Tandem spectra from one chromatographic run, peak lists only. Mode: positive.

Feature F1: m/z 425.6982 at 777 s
407.288 (1.00) / 283.118 (0.38) / 187.130 (0.35) / 409.275 (0.35) / 408.300 (0.32) / 341.216 (0.30) / 285.178 (0.27) / 215.179 (0.27) / 257.206 (0.23) / 397.284 (0.23) / 379.335 (0.19) / 177.161 (0.19) / 211.134 (0.18) / 301.125 (0.18) / 149.058 (0.17) / 315.258 (0.16) / 369.232 (0.15) / 195.138 (0.15) / 189.107 (0.15) / 339.291 (0.14) / 406.233 (0.14) / 381.312 (0.14)

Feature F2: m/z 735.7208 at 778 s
731.339 (1.00) / 717.428 (0.55) / 732.369 (0.33) / 718.485 (0.29) / 715.312 (0.17) / 716.323 (0.15) / 733.346 (0.14) / 633.366 (0.13) / 689.366 (0.11) / 525.240 (0.11) / 691.419 (0.06) / 648.460 (0.06) / 481.266 (0.06) / 583.378 (0.06) / 631.424 (0.06) / 692.412 (0.05) / 715.445 (0.05) / 713.172 (0.05) / 535.488 (0.05) / 704.203 (0.05) / 485.246 (0.05) / 479.324 (0.05)

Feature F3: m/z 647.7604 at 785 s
611.413 (1.00) / 527.410 (0.67) / 509.273 (0.66) / 437.220 (0.65) / 354.323 (0.64) / 612.377 (0.59) / 646.208 (0.49) / 589.412 (0.44) / 628.339 (0.43) / 629.293 (0.41) / 219.003 (0.40) / 613.286 (0.29) / 335.116 (0.29) / 505.178 (0.27) / 633.491 (0.26) / 385.115 (0.24) / 448.428 (0.23) / 467.240 (0.23) / 375.305 (0.21) / 631.320 (0.21) / 400.087 (0.20) / 601.380 (0.19)

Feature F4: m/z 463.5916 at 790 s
355.215 (1.00) / 356.229 (0.15) / 445.280 (0.15) / 357.267 (0.06) / 354.836 (0.04) / 446.132 (0.03) / 421.224 (0.03) / 305.127 (0.02) / 130.022 (0.02) / 452.178 (0.02) / 420.678 (0.02) / 461.022 (0.02) / 438.079 (0.02) / 320.991 (0.02) / 197.928 (0.02) / 419.327 (0.02) / 410.010 (0.01) / 198.959 (0.01) / 392.178 (0.01) / 446.528 (0.01) / 346.303 (0.01) / 283.116 (0.01)

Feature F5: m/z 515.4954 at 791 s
332.252 (1.00) / 496.421 (0.92) / 391.302 (0.89) / 433.378 (0.69) / 331.257 (0.54) / 288.196 (0.46) / 469.257 (0.44) / 249.022 (0.42) / 415.294 (0.42) / 404.116 (0.42) / 498.236 (0.41) / 436.127 (0.40) / 416.118 (0.40) / 344.263 (0.39) / 311.209 (0.30) / 258.084 (0.29) / 402.365 (0.29) / 497.276 (0.28) / 386.125 (0.28) / 329.273 (0.27) / 471.381 (0.23) / 458.054 (0.22)

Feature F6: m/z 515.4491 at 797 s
482.250 (1.00) / 497.334 (0.52) / 381.264 (0.36) / 483.337 (0.27) / 496.365 (0.27) / 470.249 (0.26) / 287.163 (0.26) / 332.216 (0.24) / 469.249 (0.22) / 331.299 (0.21) / 498.284 (0.17) / 303.114 (0.17) / 433.181 (0.16) / 481.279 (0.15) / 288.206 (0.15) / 502.904 (0.13) / 438.220 (0.13) / 454.467 (0.12) / 417.220 (0.12) / 455.251 (0.12) / 499.304 (0.11) / 399.212 (0.10)

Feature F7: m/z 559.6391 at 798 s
427.296 (1.00) / 542.289 (0.97) / 409.253 (0.38) / 516.240 (0.32) / 391.337 (0.30) / 401.351 (0.30) / 383.257 (0.25) / 393.213 (0.19) / 514.317 (0.18) / 381.342 (0.16) / 540.343 (0.16) / 399.269 (0.16) / 425.222 (0.12) / 539.994 (0.12) / 555.171 (0.12) / 539.302 (0.10) / 428.269 (0.10) / 215.141 (0.10) / 313.083 (0.09) / 257.159 (0.09) / 407.225 (0.09) / 348.295 (0.09)

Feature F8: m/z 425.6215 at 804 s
407.263 (1.00) / 283.115 (0.48) / 301.090 (0.30) / 379.283 (0.29) / 408.296 (0.26) / 255.147 (0.22) / 409.292 (0.22) / 406.310 (0.19) / 299.140 (0.18) / 381.285 (0.16) / 337.245 (0.15) / 281.046 (0.15) / 397.295 (0.13) / 284.113 (0.13) / 205.041 (0.11) / 380.263 (0.11) / 239.177 (0.10) / 355.193 (0.10) / 253.144 (0.09) / 383.304 (0.08) / 310.125 (0.07) / 265.113 (0.07)

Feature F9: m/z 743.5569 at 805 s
601.473 (1.00) / 724.390 (0.60) / 725.354 (0.59) / 726.354 (0.56) / 273.069 (0.56) / 602.546 (0.45) / 723.284 (0.45) / 707.289 (0.39) / 493.234 (0.35) / 507.158 (0.33) / 600.452 (0.33) / 491.295 (0.29) / 508.176 (0.20) / 218.969 (0.17) / 741.535 (0.15) / 689.277 (0.14) / 671.313 (0.14) / 505.181 (0.13) / 710.311 (0.13) / 492.357 (0.13) / 603.483 (0.12) / 698.331 (0.12)

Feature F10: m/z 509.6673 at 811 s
231.118 (1.00) / 289.101 (0.34) / 273.159 (0.31) / 232.094 (0.20) / 175.050 (0.19) / 233.086 (0.18) / 274.106 (0.12) / 437.252 (0.07) / 217.094 (0.07) / 438.259 (0.05) / 481.305 (0.04) / 234.031 (0.04) / 290.141 (0.04) / 218.043 (0.04) / 482.440 (0.03) / 247.081 (0.03) / 465.463 (0.02) / 275.076 (0.02) / 176.118 (0.02) / 161.032 (0.02) / 462.709 (0.02) / 191.088 (0.02)

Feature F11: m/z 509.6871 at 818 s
231.080 (1.00) / 273.145 (0.34) / 232.106 (0.17) / 233.112 (0.15) / 289.162 (0.15) / 175.034 (0.10) / 274.109 (0.09) / 493.396 (0.09) / 217.128 (0.09) / 479.304 (0.07) / 438.302 (0.05) / 491.127 (0.05) / 219.095 (0.04) / 411.244 (0.04) / 290.128 (0.04) / 437.238 (0.04) / 409.238 (0.04) / 478.274 (0.03) / 375.246 (0.03) / 477.271 (0.03) / 452.318 (0.03) / 415.270 (0.03)

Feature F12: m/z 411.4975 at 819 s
353.242 (1.00) / 269.177 (0.32) / 354.227 (0.29) / 393.296 (0.20) / 271.133 (0.14) / 341.255 (0.13) / 287.172 (0.11) / 241.121 (0.11) / 173.093 (0.11) / 213.158 (0.09) / 394.253 (0.09) / 191.104 (0.09) / 270.158 (0.07) / 285.166 (0.07) / 342.198 (0.07) / 229.144 (0.06) / 392.332 (0.06) / 175.134 (0.06) / 227.139 (0.06) / 323.161 (0.06) / 251.121 (0.05) / 309.198 (0.05)

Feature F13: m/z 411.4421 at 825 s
353.250 (1.00) / 393.298 (0.40) / 269.143 (0.31) / 287.175 (0.26) / 354.233 (0.23) / 173.033 (0.16) / 394.311 (0.13) / 229.123 (0.11) / 285.070 (0.11) / 191.090 (0.10) / 323.208 (0.09) / 341.195 (0.08) / 241.113 (0.08) / 286.112 (0.07) / 267.109 (0.07) / 270.225 (0.07) / 215.125 (0.07) / 283.080 (0.06) / 383.292 (0.06) / 245.075 (0.06) / 395.473 (0.05) / 171.156 (0.05)

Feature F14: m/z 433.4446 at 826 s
414.248 (1.00) / 395.023 (0.37) / 396.172 (0.31) / 318.240 (0.30) / 415.233 (0.29) / 391.089 (0.26) / 387.140 (0.24) / 416.221 (0.22) / 311.346 (0.21) / 396.342 (0.20) / 249.116 (0.20) / 312.183 (0.20) / 374.252 (0.19) / 180.084 (0.19) / 308.242 (0.18) / 415.471 (0.18) / 237.059 (0.17) / 278.151 (0.17) / 275.023 (0.17) / 194.115 (0.14) / 400.178 (0.14) / 307.112 (0.13)

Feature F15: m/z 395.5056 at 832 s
311.193 (1.00) / 377.275 (0.76) / 293.171 (0.31) / 269.161 (0.30) / 251.141 (0.28) / 378.278 (0.21) / 307.196 (0.21) / 325.247 (0.14) / 271.169 (0.11) / 312.173 (0.10) / 297.228 (0.09) / 337.218 (0.09) / 252.186 (0.08) / 294.206 (0.07) / 253.173 (0.06) / 283.141 (0.06) / 335.234 (0.06) / 241.180 (0.05) / 308.195 (0.05) / 265.093 (0.05) / 237.132 (0.04) / 213.154 (0.04)

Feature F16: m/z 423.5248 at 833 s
267.157 (1.00) / 391.241 (0.32) / 321.188 (0.30) / 405.298 (0.18) / 213.081 (0.18) / 268.167 (0.17) / 263.098 (0.13) / 264.055 (0.12) / 195.077 (0.11) / 406.260 (0.10) / 266.143 (0.09) / 379.224 (0.08) / 239.067 (0.08) / 395.251 (0.08) / 223.135 (0.07) / 307.123 (0.07) / 407.313 (0.07) / 341.237 (0.06) / 279.172 (0.06) / 309.111 (0.06) / 265.161 (0.06) / 333.249 (0.06)

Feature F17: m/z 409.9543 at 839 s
285.117 (1.00) / 339.176 (0.31) / 283.144 (0.24) / 286.143 (0.19) / 189.080 (0.15) / 391.223 (0.14) / 393.335 (0.11) / 269.128 (0.10) / 297.143 (0.10) / 243.126 (0.09) / 325.179 (0.07) / 229.021 (0.07) / 340.180 (0.06) / 217.106 (0.06) / 321.260 (0.06) / 133.109 (0.06) / 267.128 (0.06) / 311.118 (0.06) / 239.134 (0.05) / 171.079 (0.05) / 353.169 (0.05) / 279.261 (0.04)

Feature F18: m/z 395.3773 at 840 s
311.198 (1.00) / 377.293 (0.82) / 269.163 (0.59) / 268.121 (0.35) / 375.286 (0.34) / 293.172 (0.31) / 378.276 (0.30) / 251.131 (0.28) / 335.252 (0.25) / 309.127 (0.23) / 307.234 (0.17) / 267.143 (0.14) / 312.172 (0.14) / 241.203 (0.14) / 376.235 (0.13) / 325.232 (0.13) / 199.130 (0.12) / 283.177 (0.12) / 323.151 (0.11) / 201.078 (0.10) / 281.158 (0.10) / 249.083 (0.09)

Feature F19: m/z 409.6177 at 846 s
285.120 (1.00) / 339.165 (0.40) / 283.083 (0.26) / 286.133 (0.25) / 391.229 (0.24) / 189.075 (0.18) / 393.372 (0.14) / 321.186 (0.14) / 340.229 (0.13) / 267.082 (0.12) / 229.109 (0.11) / 172.075 (0.11) / 269.083 (0.10) / 133.106 (0.10) / 284.041 (0.09) / 225.173 (0.09) / 244.074 (0.08) / 217.139 (0.08) / 280.042 (0.08) / 367.208 (0.08) / 381.303 (0.08) / 163.075 (0.07)

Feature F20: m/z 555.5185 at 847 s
508.274 (1.00) / 273.063 (0.55) / 509.301 (0.39) / 537.278 (0.12) / 439.346 (0.08) / 507.252 (0.08) / 538.339 (0.07) / 274.021 (0.06) / 251.106 (0.05) / 550.607 (0.05) / 510.355 (0.05) / 536.261 (0.05) / 252.129 (0.05) / 490.292 (0.04) / 409.347 (0.04) / 511.237 (0.04) / 538.920 (0.04) / 489.923 (0.03) / 440.332 (0.03) / 525.034 (0.03) / 535.247 (0.03) / 429.346 (0.02)

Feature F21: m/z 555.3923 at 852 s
273.069 (1.00) / 508.294 (0.80) / 537.356 (0.21) / 509.303 (0.17) / 538.370 (0.11) / 511.204 (0.11) / 536.223 (0.10) / 539.073 (0.09) / 535.246 (0.09) / 274.055 (0.08) / 510.364 (0.08) / 439.301 (0.07) / 507.440 (0.06) / 371.144 (0.06) / 328.085 (0.05) / 342.209 (0.05) / 492.242 (0.05) / 491.143 (0.05) / 521.109 (0.04) / 327.172 (0.04) / 314.711 (0.04) / 449.147 (0.04)

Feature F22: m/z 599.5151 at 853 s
582.465 (1.00) / 555.230 (0.48) / 597.385 (0.32) / 564.536 (0.24) / 285.006 (0.22) / 583.586 (0.20) / 487.344 (0.20) / 580.371 (0.18) / 581.441 (0.18) / 557.310 (0.17) / 511.199 (0.14) / 537.195 (0.13) / 565.374 (0.12) / 300.295 (0.11) / 506.506 (0.11) / 371.155 (0.10) / 189.133 (0.10) / 286.042 (0.10) / 405.172 (0.09) / 458.216 (0.09) / 313.097 (0.09) / 582.719 (0.09)

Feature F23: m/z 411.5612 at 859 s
393.287 (1.00) / 394.291 (0.25) / 269.168 (0.17) / 375.302 (0.09) / 268.120 (0.08) / 267.135 (0.08) / 335.239 (0.08) / 309.231 (0.08) / 395.254 (0.06) / 270.050 (0.05) / 383.307 (0.05) / 287.150 (0.05) / 283.165 (0.05) / 323.190 (0.05) / 291.157 (0.04) / 189.087 (0.04) / 297.209 (0.03) / 185.166 (0.03) / 285.202 (0.03) / 199.083 (0.03) / 251.098 (0.03) / 161.080 (0.03)

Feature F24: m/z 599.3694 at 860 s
371.164 (1.00) / 555.206 (0.90) / 582.553 (0.79) / 581.306 (0.42) / 513.178 (0.32) / 597.340 (0.30) / 579.407 (0.29) / 284.996 (0.29) / 372.185 (0.29) / 483.305 (0.28) / 580.481 (0.27) / 537.360 (0.27) / 313.313 (0.25) / 511.225 (0.25) / 329.198 (0.25) / 539.303 (0.24) / 349.198 (0.21) / 553.327 (0.20) / 405.178 (0.20) / 493.118 (0.20) / 342.125 (0.17) / 481.272 (0.17)

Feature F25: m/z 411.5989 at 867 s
393.254 (1.00) / 394.269 (0.35) / 269.215 (0.15) / 268.135 (0.12) / 287.110 (0.09) / 309.127 (0.09) / 267.126 (0.08) / 341.219 (0.07) / 383.121 (0.07) / 335.209 (0.07) / 323.116 (0.06) / 173.055 (0.06) / 201.069 (0.06) / 375.301 (0.06) / 297.281 (0.06) / 161.118 (0.05) / 311.232 (0.05) / 285.175 (0.04) / 365.213 (0.04) / 252.092 (0.04) / 189.070 (0.04) / 270.146 (0.04)

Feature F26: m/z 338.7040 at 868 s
321.291 (1.00) / 303.248 (0.86) / 177.087 (0.16) / 304.238 (0.13) / 135.111 (0.13) / 149.093 (0.12) / 322.221 (0.11) / 296.324 (0.10) / 191.156 (0.09) / 121.120 (0.09) / 219.214 (0.09) / 247.228 (0.09) / 163.148 (0.08) / 282.319 (0.08) / 184.205 (0.08) / 109.117 (0.07) / 320.765 (0.07) / 123.096 (0.06) / 268.241 (0.06) / 226.192 (0.06) / 205.068 (0.06) / 139.149 (0.05)

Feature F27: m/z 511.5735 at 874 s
465.323 (1.00) / 283.197 (0.99) / 256.268 (0.59) / 495.286 (0.39) / 466.315 (0.32) / 467.298 (0.30) / 493.276 (0.30) / 327.133 (0.18) / 494.248 (0.16) / 284.252 (0.13) / 297.365 (0.12) / 371.135 (0.12) / 492.313 (0.12) / 341.167 (0.11) / 300.156 (0.11) / 311.301 (0.11) / 491.475 (0.10) / 479.257 (0.10) / 454.343 (0.10) / 394.178 (0.09) / 484.571 (0.08) / 496.247 (0.07)

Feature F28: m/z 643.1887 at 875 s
623.392 (1.00) / 599.249 (0.95) / 624.403 (0.84) / 626.356 (0.55) / 640.327 (0.40) / 641.300 (0.39) / 463.271 (0.37) / 625.519 (0.37) / 625.251 (0.36) / 556.292 (0.34) / 407.317 (0.32) / 581.324 (0.31) / 405.249 (0.30) / 352.199 (0.28) / 582.328 (0.27) / 377.140 (0.27) / 349.207 (0.26) / 600.405 (0.24) / 495.292 (0.23) / 525.337 (0.23) / 627.230 (0.22) / 273.042 (0.22)

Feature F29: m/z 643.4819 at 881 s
625.351 (1.00) / 626.374 (0.62) / 641.424 (0.58) / 624.333 (0.57) / 556.247 (0.48) / 623.450 (0.43) / 343.109 (0.40) / 555.179 (0.38) / 599.310 (0.34) / 449.058 (0.23) / 493.171 (0.22) / 405.296 (0.22) / 611.227 (0.21) / 517.268 (0.21) / 389.321 (0.20) / 560.517 (0.19) / 345.160 (0.19) / 285.014 (0.18) / 459.286 (0.18) / 582.279 (0.18) / 627.461 (0.17) / 359.157 (0.17)

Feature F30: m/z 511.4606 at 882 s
255.105 (1.00) / 283.219 (0.55) / 256.157 (0.40) / 465.242 (0.26) / 467.199 (0.22) / 311.299 (0.21) / 493.353 (0.17) / 495.367 (0.16) / 492.211 (0.13) / 213.107 (0.12) / 494.253 (0.12) / 327.218 (0.11) / 257.146 (0.10) / 466.261 (0.10) / 282.268 (0.10) / 379.078 (0.09) / 196.991 (0.09) / 343.035 (0.08) / 361.224 (0.08) / 479.288 (0.08) / 495.093 (0.08) / 503.266 (0.08)

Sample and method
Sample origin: Fungi
MS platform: amaZon X
Preparation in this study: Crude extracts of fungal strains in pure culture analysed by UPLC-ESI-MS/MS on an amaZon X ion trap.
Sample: material: crude extract of pure fungal culture; setting: root endosphere isolate; method: UPLC-ESI-MS/MS, amaZon X
Title: Metabolomics-based chemotaxonomy of root endophytic fungi - UPLC-ESI-MS/MS dataset
Keywords: Endophytes, Fungi
